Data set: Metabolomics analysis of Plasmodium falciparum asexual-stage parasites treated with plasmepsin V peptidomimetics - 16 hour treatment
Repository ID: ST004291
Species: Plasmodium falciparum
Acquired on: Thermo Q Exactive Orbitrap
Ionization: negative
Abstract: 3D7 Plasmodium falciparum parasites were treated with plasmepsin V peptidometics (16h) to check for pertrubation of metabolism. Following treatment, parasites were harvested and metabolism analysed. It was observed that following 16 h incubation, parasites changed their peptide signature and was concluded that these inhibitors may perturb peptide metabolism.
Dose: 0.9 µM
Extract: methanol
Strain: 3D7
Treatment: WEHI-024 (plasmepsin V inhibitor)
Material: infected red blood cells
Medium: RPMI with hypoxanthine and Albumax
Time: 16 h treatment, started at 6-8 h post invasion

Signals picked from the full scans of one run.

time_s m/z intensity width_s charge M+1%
216 823.549 3.3e5 7 - -
216 1013.777 2.9e5 6 - -
216 1012.768 2.8e5 13 - -
216 1009.749 2.7e5 9 1 55
216 793.505 2.5e5 8 - -
216 719.468 2.4e5 7 1 74
216 751.531 2.3e5 5 - -
216 815.558 2.2e5 9 - -
216 622.488 2.2e5 10 - -
216 93.175 1.7e5 6 - -
216 89.948 1.0e5 8 - -
216 318.159 8.7e4 9 - -
217 332.676 3.3e5 12 - -
217 1017.707 2.9e5 8 - -
217 914.480 2.4e5 11 1 68
217 873.512 2.2e5 6 - -
217 733.513 1.4e5 6 - -
217 87.729 1.2e5 5 - -
217 411.769 1.1e5 6 - -
218 92.840 3.4e5 8 - -
218 93.064 2.8e5 11 - -
218 941.500 2.8e5 8 - -
218 759.506 2.8e5 7 - -
218 804.482 2.5e5 9 - -
218 361.243 2.3e5 7 - -
218 908.537 2.3e5 6 - -
218 707.504 2.2e5 16 - -
218 93.287 7.9e4 9 - -
218 87.395 3.3e5 6 - -
218 92.504 3.1e5 11 - -
218 822.534 2.7e5 8 - -
218 92.725 1.5e5 14 - -
218 90.397 1.2e5 7 - -
218 703.460 1.2e5 9 - -
218 756.487 1.0e5 9 - -
219 89.837 3.4e5 11 - -
219 93.176 2.9e5 5 - -
219 1003.690 2.8e5 10 - -
219 473.283 2.7e5 10 - -
219 964.490 2.3e5 5 - -
